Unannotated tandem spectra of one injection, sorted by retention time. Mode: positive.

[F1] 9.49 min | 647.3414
527.388,6 528.391,2 644.448,1 647.341,100

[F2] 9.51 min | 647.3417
177.113,1 527.393,5 528.393,1 567.383,1 644.434,2 645.431,1 647.341,100

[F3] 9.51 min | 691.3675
367.187,1 571.416,4 572.421,2 589.430,1 590.424,1 591.437,1 688.462,1 689.471,1 691.368,100

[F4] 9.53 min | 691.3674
177.112,1 571.418,3 572.423,1 589.435,1 590.433,1 591.439,1 688.471,2 689.471,1 691.367,100

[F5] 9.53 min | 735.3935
379.283,2 615.440,3 633.453,1 634.459,2 635.464,2 732.488,2 733.488,1 735.393,100

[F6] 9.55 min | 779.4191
184.074,45 659.466,2 677.480,3 678.484,4 679.482,3 776.519,3 779.419,100

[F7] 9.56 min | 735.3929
177.110,1 184.074,2 369.293,2 379.284,2 615.440,3 633.448,2 635.461,2 731.489,1 732.490,4 735.392,100

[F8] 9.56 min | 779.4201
184.074,36 369.294,2 659.489,2 678.493,3 679.483,2 775.520,2 777.524,2 779.419,100

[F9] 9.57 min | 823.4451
133.087,5 722.504,7 723.508,3 724.513,3 735.383,4 823.445,100

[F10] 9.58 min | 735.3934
133.087,2 184.076,3 325.268,2 436.337,4 615.444,4 633.449,2 634.468,2 635.459,2 732.496,4 735.393,100

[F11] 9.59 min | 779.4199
184.075,42 185.079,2 369.297,6 659.467,2 678.493,4 679.477,3 779.420,100

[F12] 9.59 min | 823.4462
722.512,5 823.444,100

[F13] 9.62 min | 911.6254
909.618,5 911.625,100

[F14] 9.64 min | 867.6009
867.468,8 867.603,100

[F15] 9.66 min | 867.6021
133.086,4 867.601,100

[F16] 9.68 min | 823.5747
133.084,1 823.574,100

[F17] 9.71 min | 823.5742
823.573,100

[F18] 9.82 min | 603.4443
601.391,2 603.443,100

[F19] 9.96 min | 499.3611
381.372,6 457.327,13 497.282,13 497.359,7 499.360,100

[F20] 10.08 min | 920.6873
177.112,83 920.682,100

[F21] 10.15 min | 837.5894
835.569,8 837.589,100

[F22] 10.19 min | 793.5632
184.073,3 411.218,5 791.540,7 793.564,100

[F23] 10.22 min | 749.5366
747.528,10 749.537,100

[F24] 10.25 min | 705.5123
184.074,5 307.265,1 309.279,12 310.281,2 321.245,2 323.256,2 703.496,7 705.512,100

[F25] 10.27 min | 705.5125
184.072,4 245.236,2 309.279,11 703.492,7 705.513,100

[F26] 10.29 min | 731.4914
661.478,4 731.491,100

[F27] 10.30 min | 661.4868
659.471,3 661.487,100

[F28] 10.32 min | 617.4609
615.444,2 617.460,100

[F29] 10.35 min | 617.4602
615.441,4 617.460,100

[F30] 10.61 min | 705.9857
133.087,43 144.079,31 166.088,23 177.111,25 184.073,16 221.141,18 305.251,31 307.263,18 309.279,100 310.285,17 311.293,38 323.259,62

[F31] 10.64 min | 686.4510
133.088,10 166.091,6 210.117,7 283.267,6 307.262,6 686.450,100

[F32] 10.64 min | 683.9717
117.096,28 133.085,57 144.078,41 166.092,54 177.112,42 283.264,100 284.269,32 307.264,28 311.295,80 325.278,28 333.188,32 377.210,34 680.454,37 680.579,36 681.587,31

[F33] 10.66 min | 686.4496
133.088,5 144.077,4 177.114,7 283.265,7 307.262,4 377.220,5 686.451,100

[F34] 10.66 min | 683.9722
133.087,50 144.075,51 166.093,45 177.112,69 283.264,72 284.273,37 297.245,49 311.296,100 323.262,44 325.273,47 421.231,35

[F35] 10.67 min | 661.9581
133.087,26 144.078,17 166.089,22 177.116,14 188.105,19 377.216,17 659.470,100

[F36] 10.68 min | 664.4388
133.085,5 144.077,8 166.093,3 177.112,6 188.104,3 221.138,3 377.214,4 661.478,4 664.438,100

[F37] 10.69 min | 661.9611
133.087,20 144.076,8 166.093,8 177.112,15 188.106,11 333.191,8 377.215,11 659.471,100

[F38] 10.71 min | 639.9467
133.086,100 144.078,77 166.090,57 177.112,77 188.105,42 253.218,36 255.232,31 281.246,34 309.277,41 311.294,31 333.191,38 377.214,43 421.249,34 499.272,33

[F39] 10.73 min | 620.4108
144.076,4 166.090,3 177.111,4 377.219,5 617.450,4 620.411,100

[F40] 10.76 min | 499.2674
142.938,15 311.293,4 312.297,2 419.310,3 420.312,2 497.374,1 497.501,2 499.267,100

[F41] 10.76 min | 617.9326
133.087,68 166.089,57 177.112,91 377.212,36 397.328,38 421.246,39 615.445,100

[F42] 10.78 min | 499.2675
142.939,20 311.294,7 312.300,3 419.310,5 499.267,100

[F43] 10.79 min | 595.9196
133.087,88 144.076,84 166.090,56 177.114,100 255.232,90 269.250,58 283.259,31 377.211,40 441.319,39 569.311,32

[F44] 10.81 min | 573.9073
133.087,100 144.077,60 166.092,59 177.113,40 377.218,47 569.311,48

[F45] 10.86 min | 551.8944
133.086,100 144.076,94 166.093,74 177.110,79 255.233,59 377.214,61 475.289,82

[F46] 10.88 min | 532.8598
133.087,26 395.223,13 421.243,11 532.860,100

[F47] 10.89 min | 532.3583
133.087,7 177.116,7 221.148,8 377.213,7 525.286,5 532.358,100

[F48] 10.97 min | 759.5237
133.083,3 184.074,43 185.074,4 759.522,100

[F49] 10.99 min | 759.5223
184.074,49 185.074,5 325.312,5 759.524,100

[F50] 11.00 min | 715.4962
199.132,4 215.127,6 260.143,3 283.264,10 311.293,4 312.299,4 313.296,3 326.307,3 456.370,5 715.494,100

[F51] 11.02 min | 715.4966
133.086,3 199.133,4 215.131,4 260.149,3 283.264,9 307.263,2 311.294,4 312.298,3 326.307,3 456.366,3 617.455,6 618.457,3 715.496,100

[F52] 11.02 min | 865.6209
865.621,100

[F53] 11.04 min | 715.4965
199.131,5 215.127,6 260.147,5 283.264,10 284.268,4 311.295,6 325.314,3 572.448,3 617.464,7 618.469,5 715.495,100

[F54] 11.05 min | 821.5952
819.576,3 821.593,100

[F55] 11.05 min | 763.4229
184.073,16 759.522,5 760.523,8 761.529,5 763.424,100

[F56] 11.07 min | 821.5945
819.567,2 821.595,100

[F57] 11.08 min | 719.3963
184.075,6 716.494,17 717.503,15 719.399,100

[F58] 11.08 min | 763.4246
184.073,13 760.518,4 763.425,100

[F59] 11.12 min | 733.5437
184.074,2 731.525,2 733.543,100

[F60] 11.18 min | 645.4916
643.478,2 645.491,100

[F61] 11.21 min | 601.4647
601.465,100

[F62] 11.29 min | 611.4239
173.156,4 227.203,4 255.233,67 256.237,15 281.250,10 283.265,51 284.265,8 309.281,9 311.291,5 609.568,5 611.425,100

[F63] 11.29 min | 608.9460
173.155,15 231.193,13 255.232,100 256.237,13 281.252,41 283.263,78 284.270,12 309.278,57 310.288,14 311.299,11

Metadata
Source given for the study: Homo sapiens
Instrument: maXis
Material: child mattress dust
Health: no asthma
Data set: Mattress Dust
